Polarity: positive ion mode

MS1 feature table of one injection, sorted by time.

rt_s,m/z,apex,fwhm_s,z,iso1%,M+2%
204,726.663,2.6e3,2,2,113,-
204,263.928,2.0e3,8,-,-,-
204,241.995,2.4e3,4,-,-,-
205,268.087,2.7e3,2,-,-,-
205,744.673,4.7e3,3,2,49,-
205,744.422,2.8e3,2,2,139,-
205,220.023,2.9e3,13,-,-,-
206,203.063,1.3e4,3,-,-,-
206,805.385,1.0e4,2,-,-,-
206,185.022,9.5e3,69,-,-,-
206,805.185,7.8e3,2,1,22,-
206,805.786,5.0e3,3,-,-,-
206,804.985,3.8e3,2,1,75,-
206,240.968,2.1e3,3,-,-,-
207,805.586,8.3e3,2,-,-,-
207,219.896,3.1e3,21,-,-,-
207,241.999,2.5e3,3,-,-,-
207,245.914,2.5e3,2,-,-,-
207,812.973,2.0e3,3,-,-,-
207,282.907,3.9e3,3,-,-,-
208,125.037,2.3e3,50,-,-,-
209,184.003,1.2e4,201,-,-,-
209,236.168,2.5e3,3,-,-,-
209,304.247,1.4e4,2,1,17,-
209,229.142,4.6e3,2,-,-,-
209,844.208,2.1e3,2,-,-,-
210,240.965,2.1e3,3,-,-,-
210,204.888,2.1e3,40,-,-,-
210,271.916,2.9e3,16,-,-,-
210,577.367,2.2e3,2,-,-,-
210,216.086,2.0e3,12,-,-,-
210,331.210,1.0e4,4,1,14,-
211,98.985,4.9e3,3,-,-,-
211,183.079,3.9e3,2,-,-,-
211,205.060,2.9e3,3,-,-,-
211,316.055,1.6e4,1,-,-,-
211,198.940,1.4e4,33,-,-,-
211,318.877,1.1e4,1,-,-,-
211,188.918,8.0e3,1,-,-,-
211,151.035,6.2e3,256,-,-,-
211,101.950,6.0e3,7,-,-,-
211,280.096,5.9e3,3,-,-,-
211,100.112,3.5e3,1,-,-,-
211,200.939,2.3e3,1,-,-,-
211,361.868,2.1e3,4,-,-,-
211,167.548,3.9e3,16,-,-,-
211,144.982,2.7e3,4,-,-,-
211,245.914,2.6e3,3,-,-,-
212,156.041,5.1e3,274,2,18,-
212,599.379,2.6e3,2,-,-,-
212,169.977,2.3e3,33,-,-,-
212,199.188,3.7e3,180,-,-,-
212,229.142,2.3e3,2,-,-,-
212,258.130,2.0e3,15,-,-,-
212,274.965,3.2e3,20,-,-,-
213,193.131,6.2e3,2,-,-,-
213,621.395,3.1e3,2,2,52,-
213,241.999,2.1e3,2,-,-,-
213,712.048,1.4e4,2,3,115,-
214,272.936,9.9e3,3,-,-,-
214,219.214,9.2e3,2,-,-,-
214,167.549,3.3e3,28,-,-,-
214,816.598,2.6e3,3,-,-,-
214,816.801,2.4e3,2,-,-,-
214,174.184,2.2e3,2,-,-,-
214,816.400,2.4e3,2,-,-,-
214,649.271,2.0e3,3,-,-,-
214,643.404,2.8e3,2,2,75,-
215,282.903,4.3e3,8,-,-,-
215,271.920,2.6e3,3,-,-,-
215,209.202,2.8e3,3,-,-,-
215,56.966,2.2e3,254,-,-,-
215,236.999,3.2e3,15,-,-,-
215,241.995,2.3e3,2,-,-,-
216,665.418,2.9e3,2,2,70,-
216,970.424,2.7e3,2,2,95,-
216,695.877,2.5e3,2,2,76,-
217,236.168,6.1e3,5,1,19,-
217,687.431,2.7e3,2,2,85,-
217,371.264,2.0e3,22,-,-,-
217,240.968,2.0e3,6,-,-,-
217,149.059,1.6e4,2,1,10,-
217,217.104,1.2e4,3,-,-,-
217,199.131,6.1e3,2,-,-,-
217,295.049,5.2e3,3,1,15,-
218,385.902,2.0e3,133,-,-,-
218,703.575,3.1e3,19,-,-,-
218,709.441,2.8e3,2,2,68,-
219,218.974,2.6e3,12,-,-,-
219,331.203,6.2e3,2,1,13,-
219,768.418,2.2e3,2,-,-,-
219,731.457,2.6e3,2,2,84,-
219,493.648,2.2e3,2,3,55,-
219,921.909,2.0e3,2,-,-,-
220,398.758,2.6e3,3,-,-,-
220,231.908,6.3e3,10,-,-,-
220,508.324,2.3e3,2,3,74,-
221,753.467,2.5e3,2,1,39,-
221,884.682,3.4e3,2,-,-,-
221,884.883,2.8e3,3,-,-,-
221,737.237,2.6e3,3,2,93,-
221,884.475,2.4e3,3,-,-,-
221,272.936,1.0e4,3,-,-,-
221,522.999,2.6e3,2,3,69,-
221,217.104,2.0e3,2,-,-,-
222,775.483,2.3e3,3,2,76,-
222,231.910,5.5e3,3,-,-,-
223,272.933,1.1e4,72,-,-,-
223,797.500,2.0e3,2,1,58,-
223,282.903,4.2e3,8,-,-,-
223,236.999,3.1e3,5,-,-,-
223,537.676,2.4e3,2,3,83,-
223,278.027,2.1e3,16,-,-,-
224,595.351,2.8e3,2,1,36,-
224,552.350,2.6e3,2,3,88,-
225,118.122,8.5e3,98,-,-,-
225,245.914,2.7e3,2,-,-,-
225,567.026,2.2e3,2,3,88,-
225,230.889,2.4e3,53,-,-,-
225,764.084,2.0e3,2,3,155,-
226,326.084,8.9e3,3,1,20,32
226,264.121,7.7e3,3,-,-,-
226,581.701,2.1e3,2,3,83,-
226,768.398,2.9e3,3,-,-,-
226,732.554,2.6e3,20,-,-,-
226,240.968,2.1e3,2,-,-,-
226,914.094,1.6e4,3,1,9,-
226,914.293,1.5e4,2,-,-,-
226,761.744,1.2e4,3,3,122,-
226,913.893,1.1e4,3,1,26,-
226,914.495,9.5e3,3,-,-,-
226,914.692,5.8e3,2,-,-,-
226,913.692,4.4e3,3,-,-,-
226,768.237,3.3e3,3,3,84,-
226,921.880,3.2e3,3,-,-,-
226,921.680,2.9e3,3,-,-,-
226,921.480,2.4e3,3,-,-,-
226,946.507,2.1e3,2,-,-,-
226,922.086,2.0e3,2,-,-,-
227,768.069,2.3e3,2,3,128,-
227,241.995,2.2e3,4,-,-,-
227,761.586,8.0e3,20,3,190,-
228,385.147,7.6e3,2,1,19,-
228,401.114,2.2e3,2,-,-,-
228,229.142,2.1e3,3,-,-,-
228,240.972,2.0e3,2,-,-,-
228,218.151,4.9e3,160,-,-,-
228,274.968,3.1e3,7,-,-,-
228,218.974,2.3e3,4,-,-,-
228,126.989,4.6e3,121,-,-,-
229,231.907,5.8e3,7,-,-,-
229,233.077,4.0e3,13,-,-,-
229,780.551,2.7e3,23,-,-,-
230,272.933,9.6e3,7,-,-,-
230,282.907,4.2e3,5,-,-,-
230,657.827,2.0e3,2,2,84,-
230,758.567,1.1e4,23,-,-,-
230,315.179,4.8e3,3,-,-,-
230,204.176,3.8e3,2,-,-,-
230,676.797,2.7e3,3,-,-,-
230,398.761,3.7e3,25,2,54,-
230,229.139,2.1e3,6,-,-,-
231,241.999,2.1e3,4,-,-,-
231,231.910,5.8e3,4,-,-,-
231,389.252,2.8e3,4,-,-,-
231,236.073,2.2e3,12,-,-,-
232,353.232,2.1e3,3,-,-,-
232,754.518,2.1e3,3,-,-,-
232,399.769,4.7e3,27,-,-,-
232,759.571,4.6e3,24,-,-,-
233,173.929,2.5e3,154,-,-,-
233,245.917,2.5e3,6,-,-,-
233,215.927,2.1e3,2,-,-,-
233,236.070,2.0e3,5,-,-,-
233,783.573,2.2e3,15,-,-,-
233,271.916,2.7e3,9,-,-,-
233,478.327,2.3e3,30,-,-,-
233,240.965,2.0e3,2,-,-,-
234,245.914,2.3e3,3,-,-,-
234,784.581,5.1e3,22,-,-,-
234,447.199,3.0e3,2,-,-,-
235,734.572,2.3e3,5,-,-,-
235,782.564,4.5e3,27,-,-,-
235,218.974,2.3e3,2,-,-,-
235,177.951,2.4e3,7,-,-,-
236,780.542,2.1e3,3,-,-,-
236,808.581,2.4e3,25,-,-,-
236,787.602,3.7e3,20,-,-,-
236,412.777,2.6e3,27,2,55,-
236,274.965,2.6e3,4,-,-,-
236,169.975,2.3e3,3,-,-,-
236,788.621,2.3e3,6,-,-,-
237,760.582,1.5e4,25,-,-,-
237,332.243,5.7e3,4,-,-,-
237,272.933,9.1e3,3,-,-,-
238,785.590,3.1e3,19,-,-,-
238,238.178,2.5e3,2,-,-,-
238,288.214,4.1e3,3,-,-,-
238,229.142,2.1e3,3,-,-,-
238,241.999,2.0e3,5,-,-,-
